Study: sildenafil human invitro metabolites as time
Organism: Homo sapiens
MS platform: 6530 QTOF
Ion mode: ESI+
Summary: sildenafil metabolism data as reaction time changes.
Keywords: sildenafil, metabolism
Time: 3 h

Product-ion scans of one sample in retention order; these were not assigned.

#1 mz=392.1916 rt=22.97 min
100.0456	100
100.0984	8
101.0333	14
107.0672	8
109.0272	18
109.0978	21
109.1317	8
113.0996	41
113.1506	8
136.0588	43
151.0439	11
168.8671	9
169.0594	20
169.0988	5
178.9620	4
180.0897	22
180.1267	5
181.8672	5
184.7893	5
187.8144	4
188.9725	15
192.8376	5
196.1381	19
211.9028	6
231.8553	22
231.8956	7
232.8714	25
269.8392	63
274.8313	19
275.0683	8
275.1238	4
300.8299	24

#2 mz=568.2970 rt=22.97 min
100.0464	100
100.1199	5
102.1111	14
117.0631	13
137.0527	2
159.1043	6
161.0823	3
161.1186	4
199.1309	9
201.0842	3
208.2273	2
208.9790	13
223.0777	11
227.2154	2
232.1020	5
232.9807	10
233.0847	5
236.9707	13
251.1085	2
285.7983	17
297.7551	2
306.3380	2
341.0641	7
356.9229	3
370.1495	2
404.7798	6
416.2431	5
436.7750	3
456.7490	11
458.6870	4
473.1660	5
493.0721	3
507.2024	2
512.0599	5
531.4623	2
563.9357	2

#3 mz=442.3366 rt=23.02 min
100.8718	3
107.0117	5
107.0346	4
107.0864	17
107.1398	4
109.0852	3
118.9792	2
160.9007	4
170.1008	9
175.2223	3
194.9477	6
198.9319	19
202.8893	6
248.0327	6
259.3078	2
263.1390	4
270.8708	3
288.8474	18
298.7982	2
298.8889	4
305.3000	2
306.1039	6
308.3732	2
321.8059	2
380.8647	3
407.1133	100
407.3472	21

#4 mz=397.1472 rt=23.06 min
100.0412	34
109.1474	4
145.1078	15
174.9591	5
178.9476	47
179.0438	4
187.1002	5
202.9059	42
203.1450	25
204.0866	5
214.8500	22
216.9269	22
219.1073	17
221.2280	5
225.1374	13
233.0958	12
250.0734	5
250.8812	12
254.8464	19
264.7973	5
280.8777	6
299.0470	100
299.8667	15
313.1767	10
334.2156	5
343.6566	16
347.0338	8
351.0840	5
365.1279	22
371.6823	5

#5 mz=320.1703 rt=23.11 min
100.0462	100
100.9473	23
112.9813	5
114.0974	4
121.1065	17
155.0374	25
155.0715	8
160.1681	5
160.9066	29
160.9389	14
161.8901	7
161.9249	8
162.9076	12
165.0607	15
202.9105	55
203.0554	7
204.8210	18
220.9275	11
262.8355	23
267.3211	5
274.2873	5
292.1812	14
317.7573	7

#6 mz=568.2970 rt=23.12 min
100.0451	100
100.0970	3
100.9078	3
101.0444	4
140.8235	2
159.9959	2
171.0564	18
185.0772	6
197.0833	3
197.1149	2
207.8764	2
215.0897	5
218.9213	6
239.0924	9
256.1284	3
259.9366	3
316.9163	2
347.1502	8
354.1384	3
368.0163	2
379.1690	2
400.7971	6
401.1155	5
402.7840	3
408.7616	7
416.0869	2
471.1255	5
471.2736	2
537.8079	2
539.5588	2
563.8270	2
566.3035	2

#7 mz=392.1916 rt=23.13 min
100.0477	100
101.0449	34
102.0898	74
102.9203	6
110.0639	17
114.8385	5
160.9773	40
169.8815	5
169.9207	7
185.0774	5
187.2408	8
219.8940	53
221.1430	5
229.8823	74
232.8677	38
247.1044	10
258.8688	37
258.9684	7
261.9982	7
293.1354	6
304.7807	45
320.2355	12
331.8337	5
331.8598	5
369.6870	31

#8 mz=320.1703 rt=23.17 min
100.0481	100
101.0487	17
109.0294	23
118.9127	11
125.0578	6
136.0479	4
142.8910	10
142.9229	4
144.9141	27
152.9074	8
158.8873	16
184.8871	42
187.0745	9
190.9868	15
198.8894	7
202.1155	29
202.9129	12
220.9160	6
239.2574	4
244.0915	3
275.8251	3
285.1923	3
305.1744	3

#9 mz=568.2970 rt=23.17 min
100.0458	100
103.9800	2
121.0875	6
129.0528	5
143.0703	29
143.8763	2
167.0673	13
167.1103	4
169.0763	13
195.9714	2
248.9611	6
271.8639	4
294.1453	10
296.8026	5
329.0034	2
348.8246	4
349.7642	2
357.3058	2
363.1129	2
402.3016	3
436.2452	6
438.1136	3
440.1769	3
449.7892	3
469.1671	4
507.2004	4
507.2942	2
510.7923	2
521.2090	14
562.1902	3

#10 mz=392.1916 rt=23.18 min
100.0485	100
100.1038	4
108.0394	25
120.9376	13
120.9983	3
156.0902	6
159.1127	7
159.1573	3
161.1679	2
186.9992	10
187.0999	4
192.8582	6
203.8229	2
211.0775	6
214.8550	15
219.8695	2
235.2449	4
255.9216	12
270.9077	7
274.8287	11
276.0845	3
292.8347	7
306.2858	2
374.0023	10
374.1087	3
378.9550	2

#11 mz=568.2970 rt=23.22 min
100.0479	100
100.1116	9
101.0457	13
102.1146	3
111.0454	8
117.0586	6
126.0586	17
147.0797	9
147.1219	3
171.0542	16
172.0936	10
172.1386	6
227.1214	9
257.1157	10
270.0955	7
287.8189	9
305.0047	5
340.2602	3
357.2952	3
368.7635	3
380.3299	17
409.0616	10
422.7088	17
446.8315	3
449.8254	3
450.7425	4
476.0640	3
477.1700	7
477.2013	4
481.2176	5
487.0557	3
489.3183	9
521.7832	3
540.1174	3
549.7656	3
561.0878	13

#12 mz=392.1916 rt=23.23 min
100.0487	100
101.0553	41
114.0856	8
128.0619	22
140.9883	8
153.8721	38
163.9801	15
174.8901	17
179.0363	36
182.0989	6
185.9660	6
198.8042	7
215.0141	5
216.8906	11
216.9243	11
217.0590	6
229.7551	7
233.0713	8
233.1252	6
249.8834	11
253.0834	9
273.0355	16
273.8255	8
285.0156	39
295.1661	5
319.1210	5
321.8488	18
374.8011	5

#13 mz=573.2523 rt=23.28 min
100.0440	5
102.0083	3
111.9128	2
131.0925	3
153.0570	7
203.0586	5
206.1549	2
207.1291	13
251.2257	2
255.9010	6
302.8171	1
308.8509	2
312.0440	7
316.3862	3
321.1096	5
321.1656	2
343.1368	19
343.2767	1
344.1214	8
353.0479	3
356.7876	4
377.0105	4
397.0277	3
419.9612	2
434.7475	2
470.8988	1
486.1149	2
501.2348	22
501.3509	2
502.0315	6
502.2483	4
502.6828	3
502.7271	3
543.2461	2
565.4450	4
573.2562	100

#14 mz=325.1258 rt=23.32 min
100.9459	41
121.0965	17
131.0682	11
132.1307	6
134.8898	9
156.8811	24
156.9353	7
161.8924	66
166.9556	53
168.0934	26
174.0874	35
192.8836	14
193.9314	31
194.0979	7
202.9115	24
206.9244	37
220.9172	100
221.0091	8
228.8820	8
230.0155	6
232.8941	29
237.0887	6
238.2225	8
294.1212	7
307.1078	7
320.7696	7

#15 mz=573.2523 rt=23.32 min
127.0718	5
142.0376	2
170.9862	10
171.0853	2
187.1266	4
188.7737	2
189.0386	8
189.0715	3
218.8559	2
248.9621	31
249.1554	3
253.1110	7
263.7698	4
271.1133	17
274.9604	5
294.0270	6
309.2068	3
325.0650	5
326.8272	8
343.1394	38
344.1316	6
344.2725	4
345.1385	3
346.7460	2
356.7999	7
361.8086	4
377.1891	6
392.8210	2
454.6950	2
492.8145	2
501.2222	4
502.2614	10
517.2242	2
557.3483	2
568.7431	2
573.2531	100

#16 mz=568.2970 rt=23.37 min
100.0469	100
100.1245	2
100.9857	2
101.0489	12
115.0779	2
117.0521	5
125.0596	2
141.0485	12
141.8716	1
143.0616	8
153.0882	8
208.0912	1
215.0885	2
225.0739	5
226.1439	7
284.8057	1
296.2802	1
306.2156	1
308.8106	5
314.8328	1
344.1196	6
348.3863	1
365.1994	1
417.4894	1
443.2577	4
443.8857	2
480.0943	1
510.1714	4

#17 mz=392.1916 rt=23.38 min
100.0477	100
100.1066	5
100.9441	46
110.9043	43
134.0591	13
145.0501	71
151.0364	6
161.0925	11
182.9231	52
191.0884	47
191.1395	4
198.9892	4
199.1131	28
204.9360	10
212.9053	12
214.8547	19
214.8994	11
222.9599	10
227.9008	12
234.8506	9
303.3575	10

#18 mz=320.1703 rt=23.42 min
100.0458	100
100.0931	6
100.1286	3
101.0463	18
102.9741	3
105.0646	21
123.1171	7
128.0606	25
134.1785	4
137.9022	4
154.8845	8
157.8874	3
172.0757	6
184.8966	20
186.8886	4
192.9366	9
196.8657	20
199.9232	8
201.8339	5
202.9040	8
203.7646	4
204.9050	6
215.1820	4
218.0889	3
219.2698	3
220.9152	27
224.9678	3
224.9903	3
227.0259	5
274.8381	11
293.0570	6
307.9712	3

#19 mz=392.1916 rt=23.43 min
100.0461	100
101.1163	21
119.0465	6
123.0420	27
131.0478	24
133.0977	29
137.9859	5
164.8690	5
169.0191	5
171.1170	15
174.0040	21
181.8819	12
214.8585	32
225.0516	43
225.1468	6
225.1881	6
247.0411	13
247.1124	7
267.1411	14
267.1693	11
267.2837	5
274.8438	45
276.8257	31
291.0982	9
341.0361	21
373.2677	6

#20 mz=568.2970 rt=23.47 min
100.0488	100
100.1234	3
101.0458	25
101.1268	4
120.0746	3
129.1168	2
133.0849	3
136.0763	8
143.0684	9
143.8456	2
151.8179	2
153.0960	3
171.0645	11
177.0818	10
187.0836	5
191.7815	3
212.7876	1
240.0930	2
240.8716	2
242.8120	2
252.9912	6
262.1989	1
269.8978	5
292.1086	4
316.1396	4
331.0521	2
336.9526	8
358.3129	1
402.9964	1
424.1390	8
439.0726	2
458.2418	1
487.4949	1
500.4342	1
551.2972	2
552.3091	1

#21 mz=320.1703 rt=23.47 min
100.0450	100
100.9557	5
107.0079	2
110.9742	5
125.0642	5
128.1343	2
144.9097	12
145.9144	9
150.0885	4
154.0607	2
157.0851	5
157.9377	3
158.8446	2
165.9334	4
171.0628	8
172.9352	12
184.8972	6
188.9052	8
198.9323	6
202.9070	12
204.1680	13
247.1077	13
260.8665	5

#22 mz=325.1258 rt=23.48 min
106.1331	6
107.0473	11
109.0628	35
120.8989	34
128.9455	21
136.0149	7
137.8503	6
137.9568	10
139.0029	55
144.9352	36
154.0550	7
161.0955	83
162.9415	5
164.8953	13
169.1697	7
170.0404	8
171.0999	5
179.0846	5
184.1206	62
192.8708	75
202.9042	100
211.0662	14
214.8531	17
214.9470	7
215.0117	8
220.9190	12
224.0915	6
228.7843	5
237.0838	41
254.0907	6
254.1738	8
263.9437	10
281.2953	12
300.9195	5
306.9674	6
316.3580	19

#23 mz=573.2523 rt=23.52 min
152.0487	1
166.0548	2
166.0808	1
167.0577	5
193.0980	1
199.0634	1
208.1288	4
233.0628	2
240.0993	1
253.1038	3
271.1164	6
273.1173	2
279.1056	2
313.1460	3
321.0779	1
325.1060	1
343.1378	23
344.1371	12
355.0097	1
364.8280	1
364.8929	1
391.9467	1
393.7070	1
413.1695	1
430.7641	1
451.7805	2
457.1954	3
486.1999	3
501.2266	17
501.9240	1
502.2352	2
502.2881	2
503.2495	1
529.2567	1
571.2883	1
573.2475	100

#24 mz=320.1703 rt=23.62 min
100.0461	100
100.1218	7
101.8784	6
111.0882	13
126.0935	36
138.9829	23
144.0150	14
145.0381	59
160.8934	5
163.8782	16
165.0490	35
167.7988	4
172.9452	53
178.8836	32
182.9032	4
183.9137	51
184.0663	4
190.9351	12
202.8971	60
212.9207	4
227.0731	4
240.8805	5
256.8225	15
298.8951	5
310.2861	4

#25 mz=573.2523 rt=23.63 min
152.0387	1
213.9505	1
253.0988	4
269.0945	1
271.1142	8
272.7124	1
289.1127	2
298.1735	1
325.1520	1
326.1231	1
341.1410	5
341.3181	1
343.1343	34
343.2239	1
343.2870	1
344.1398	7
345.1366	3
365.1055	2
366.0915	1
370.7691	1
373.1337	3
429.1671	1
440.1682	2
457.2085	4
485.2022	3
486.1839	3
501.2282	17
502.0839	1
502.2266	6
502.5546	1
503.2487	2
518.2158	1
544.7921	1
573.2518	100

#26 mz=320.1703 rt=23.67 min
100.0441	100
100.1029	8
100.9190	30
100.9727	4
102.0844	4
103.0180	61
103.1411	6
106.0737	47
106.1112	9
110.9762	35
118.0927	25
123.0791	49
123.1568	5
128.9423	7
138.9493	12
146.0775	43
146.1217	5
153.0512	8
159.8278	5
162.9192	23
171.0913	10
172.8579	7
201.0525	28
202.9009	56
220.1850	9
220.9307	8
238.2934	4
277.9471	5
280.9998	23
315.7634	4

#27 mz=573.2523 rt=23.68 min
101.0553	2
117.0530	1
127.0758	1
130.0849	1
167.0663	1
182.0858	1
233.1315	2
254.1004	1
271.1085	5
271.1638	1
272.0926	1
325.1206	2
343.1378	27
343.2976	1
343.3510	1
344.1405	3
346.1141	1
346.1993	1
379.0954	2
387.7415	1
430.2210	1
459.4756	1
460.0967	1
474.1280	1
485.1860	2
486.2033	1
501.2275	26
501.4171	1
502.2305	9
502.8006	1
571.2901	2
573.2536	100

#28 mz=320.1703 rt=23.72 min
100.0170	16
100.0471	100
105.0674	22
112.8980	10
112.9340	7
125.0617	21
126.9208	17
136.9247	27
140.9599	24
141.0293	9
143.0118	13
144.9951	26
145.1507	5
158.9368	7
163.9285	41
163.9745	9
166.0788	35
178.2302	6
183.9161	18
184.9239	8
185.0665	31
186.9135	21
190.8683	10
202.9060	23
226.8141	6
229.8936	17
271.7997	8

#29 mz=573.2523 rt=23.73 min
100.0460	1
100.9923	1
107.0899	1
117.0092	1
253.1004	1
271.1157	4
283.1690	3
287.1082	1
288.8193	1
289.1241	3
296.8279	1
325.1273	3
327.0584	1
327.1393	2
343.1360	45
343.3622	1
343.8453	1
344.1391	6
395.2157	1
413.1492	2
429.1987	1
457.1962	1
457.8955	1
458.2066	1
458.4873	1
470.1642	1
483.0432	1
485.1973	4
485.6780	1
501.2336	9
502.2421	4
503.2578	1
503.8482	1
516.2725	2
571.2809	1
573.2537	100

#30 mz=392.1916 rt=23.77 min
100.0441	88
100.0946	19
101.0441	14
101.1129	20
103.1307	7
113.0172	12
121.1051	27
123.0507	20
136.0614	20
136.1411	9
150.1271	16
155.9887	46
158.9801	30
170.8305	10
171.0724	36
183.9141	14
183.9499	8
185.9663	8
210.8581	100
214.9646	9
217.9417	23
232.8633	12
236.8461	10
240.8591	15
241.0527	44
241.2464	14
255.0812	14
255.1357	11
260.8688	47
274.1432	69
276.1449	11
279.0865	9
290.3000	8
304.8449	11
360.0324	8
379.8160	8
